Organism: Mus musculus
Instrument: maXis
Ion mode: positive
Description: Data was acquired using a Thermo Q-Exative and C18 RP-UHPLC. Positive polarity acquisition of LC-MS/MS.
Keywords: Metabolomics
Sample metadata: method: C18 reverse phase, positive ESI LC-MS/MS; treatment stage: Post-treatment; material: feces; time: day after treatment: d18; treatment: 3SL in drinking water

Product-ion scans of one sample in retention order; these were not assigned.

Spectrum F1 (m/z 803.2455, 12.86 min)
803.249  1.00, 409.269  0.13, 783.886  0.13, 505.363  0.13, 525.363  0.09, 438.293  0.09, 395.094  0.09, 641.463  0.08, 467.325  0.08, 737.538  0.08, 137.118  0.08, 801.545  0.08, 770.012  0.08, 438.796  0.08, 762.302  0.08, 177.121  0.08, 784.238  0.08, 796.578  0.08

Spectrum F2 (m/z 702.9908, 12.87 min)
702.992  1.00, 373.246  0.34, 689.262  0.33, 475.317  0.30, 437.300  0.28, 438.802  0.28, 667.208  0.28, 197.020  0.27, 355.063  0.27, 362.227  0.27, 402.295  0.26, 469.341  0.26, 584.414  0.26, 302.221  0.25, 367.246  0.25, 460.307  0.25, 337.715  0.25, 677.979  0.25

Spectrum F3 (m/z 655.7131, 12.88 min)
655.715  1.00, 380.751  0.22, 496.335  0.20, 653.099  0.18, 425.290  0.17, 257.170  0.16, 473.991  0.15, 653.968  0.15, 618.662  0.14, 591.399  0.14, 438.814  0.14, 489.837  0.13, 355.156  0.13, 653.415  0.13, 90.976  0.13, 415.864  0.13, 563.416  0.13, 612.413  0.13

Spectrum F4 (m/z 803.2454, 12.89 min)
803.243  1.00, 438.307  0.08, 389.263  0.07, 737.542  0.07, 467.320  0.07, 525.375  0.07, 788.658  0.06, 408.008  0.06, 800.397  0.06, 748.505  0.06, 343.235  0.06, 754.866  0.05, 247.839  0.05, 603.440  0.05, 158.970  0.05, 447.301  0.05, 798.586  0.05, 342.227  0.05

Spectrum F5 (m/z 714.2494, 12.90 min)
714.245  1.00, 373.241  0.42, 711.466  0.33, 612.408  0.26, 651.449  0.25, 681.003  0.24, 695.257  0.23, 447.278  0.22, 446.305  0.22, 490.008  0.22, 649.821  0.21, 676.601  0.21, 375.232  0.20, 536.683  0.20, 541.354  0.20, 635.468  0.20, 99.085  0.19, 711.717  0.19

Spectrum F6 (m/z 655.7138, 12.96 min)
655.716  1.00, 409.770  0.07, 619.410  0.07, 417.265  0.07, 511.346  0.07, 431.297  0.07, 449.971  0.07, 224.148  0.06, 329.202  0.06, 524.380  0.06, 598.403  0.06, 315.201  0.06, 446.295  0.06, 482.342  0.06, 511.850  0.06, 157.125  0.06, 438.305  0.06, 604.920  0.06

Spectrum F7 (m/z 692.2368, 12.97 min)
692.239  1.00, 417.270  0.26, 525.865  0.25, 323.059  0.23, 236.190  0.19, 247.836  0.18, 377.253  0.17, 364.770  0.16, 431.310  0.16, 453.300  0.16, 469.316  0.16, 655.698  0.16, 355.001  0.16, 681.160  0.16, 445.298  0.15, 495.008  0.15, 684.724  0.15, 157.105  0.14

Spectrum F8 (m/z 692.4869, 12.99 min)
692.491  1.00, 496.361  0.49, 221.013  0.43, 253.276  0.36, 512.353  0.35, 409.273  0.34, 690.478  0.34, 223.823  0.32, 389.227  0.32, 609.401  0.31, 664.964  0.31, 559.177  0.30, 634.441  0.30, 655.728  0.30, 343.213  0.29, 380.240  0.29, 453.808  0.29, 689.237  0.29

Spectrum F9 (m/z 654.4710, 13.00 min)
641.941  1.00, 453.977  0.88, 495.321  0.88, 450.341  0.86, 649.953  0.84, 379.267  0.83, 589.846  0.81, 533.353  0.77, 271.933  0.76, 373.255  0.75, 599.513  0.75, 186.128  0.73, 316.206  0.73, 652.464  0.73, 562.384  0.72, 614.668  0.72, 606.455  0.70, 554.887  0.69

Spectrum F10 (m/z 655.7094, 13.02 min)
655.713  1.00, 496.857  0.13, 437.295  0.12, 612.974  0.09, 435.008  0.09, 606.961  0.08, 387.256  0.08, 653.549  0.07, 417.271  0.07, 481.307  0.07, 525.861  0.07, 654.029  0.07, 115.083  0.07, 247.839  0.07, 519.995  0.07, 653.401  0.07, 540.373  0.07, 641.440  0.07

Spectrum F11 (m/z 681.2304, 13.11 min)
681.228  1.00, 516.873  0.19, 400.299  0.18, 489.005  0.18, 380.246  0.17, 556.730  0.17, 677.965  0.17, 459.982  0.16, 678.473  0.16, 475.138  0.16, 507.684  0.15, 653.231  0.15, 278.011  0.15, 315.202  0.15, 453.811  0.15, 598.404  0.15, 275.099  0.14, 479.142  0.14

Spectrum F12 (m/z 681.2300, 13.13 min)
681.229  1.00, 409.286  0.29, 540.371  0.18, 459.994  0.17, 339.192  0.16, 281.706  0.16, 400.283  0.16, 379.732  0.15, 410.771  0.15, 613.422  0.15, 638.785  0.15, 147.999  0.14, 225.044  0.14, 451.135  0.14, 90.977  0.14, 460.327  0.14, 642.483  0.14, 187.122  0.14

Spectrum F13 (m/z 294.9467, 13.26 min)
115.967  1.00, 117.964  0.62, 229.969  0.26, 119.962  0.26, 133.978  0.21, 158.969  0.18, 293.207  0.18, 247.995  0.13, 116.975  0.13, 118.969  0.13, 90.980  0.12, 170.018  0.12, 98.982  0.11, 132.069  0.11, 161.971  0.11, 98.066  0.11, 216.101  0.11, 117.861  0.11

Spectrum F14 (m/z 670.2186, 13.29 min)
670.211  1.00, 667.420  0.68, 668.417  0.63, 301.219  0.28, 165.104  0.26, 473.981  0.25, 244.169  0.24, 511.352  0.24, 651.440  0.24, 580.117  0.22, 651.319  0.22, 193.009  0.22, 322.209  0.22, 495.824  0.21, 379.143  0.20, 617.815  0.20, 331.239  0.20, 503.387  0.20

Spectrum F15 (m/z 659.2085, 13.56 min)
659.211  1.00, 288.169  0.14, 545.707  0.12, 642.469  0.12, 583.924  0.12, 407.288  0.12, 453.310  0.12, 657.487  0.11, 147.123  0.11, 158.965  0.11, 477.311  0.11, 652.125  0.11, 655.963  0.11, 371.248  0.11, 377.251  0.10, 359.107  0.10, 341.240  0.10, 429.793  0.10

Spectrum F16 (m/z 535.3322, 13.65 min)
535.332  1.00, 300.983  0.15, 401.208  0.14, 372.202  0.14, 261.064  0.13, 205.056  0.13, 233.077  0.13, 174.002  0.13, 187.018  0.13, 232.894  0.12, 296.140  0.12, 310.115  0.12, 399.164  0.12, 231.096  0.12, 533.501  0.12, 263.098  0.12, 163.000  0.12, 297.263  0.12

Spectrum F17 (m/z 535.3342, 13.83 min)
535.330  1.00, 327.229  0.13, 245.019  0.12, 225.106  0.10, 163.004  0.10, 390.838  0.10, 253.044  0.09, 119.006  0.09, 362.962  0.09, 315.141  0.09, 381.804  0.09, 183.070  0.08, 306.004  0.08, 230.984  0.08, 250.181  0.08, 268.871  0.08, 155.043  0.08, 401.139  0.08

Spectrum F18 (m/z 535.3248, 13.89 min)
183.063  1.00, 301.136  0.97, 301.214  0.67, 95.091  0.65, 355.261  0.63, 138.061  0.58, 187.000  0.55, 170.056  0.54, 354.073  0.54, 387.847  0.54, 255.061  0.53, 343.203  0.53, 349.732  0.50, 199.058  0.49, 263.044  0.48, 59.905  0.47, 200.902  0.47, 315.207  0.47

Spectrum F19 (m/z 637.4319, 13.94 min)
637.437  1.00, 489.330  0.39, 634.260  0.38, 195.150  0.37, 247.824  0.35, 266.175  0.35, 283.090  0.35, 438.197  0.35, 158.967  0.32, 555.259  0.32, 220.999  0.30, 389.054  0.30, 567.302  0.30, 162.995  0.29, 509.550  0.29, 230.983  0.29, 438.286  0.29, 90.975  0.27

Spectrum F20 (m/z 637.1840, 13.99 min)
637.182  1.00, 158.964  0.16, 121.031  0.13, 438.287  0.12, 582.391  0.12, 495.654  0.12, 221.011  0.11, 631.579  0.11, 365.080  0.10, 132.983  0.10, 163.001  0.10, 409.268  0.10, 420.081  0.10, 265.047  0.10, 507.340  0.10, 526.366  0.10, 612.902  0.10, 91.981  0.09
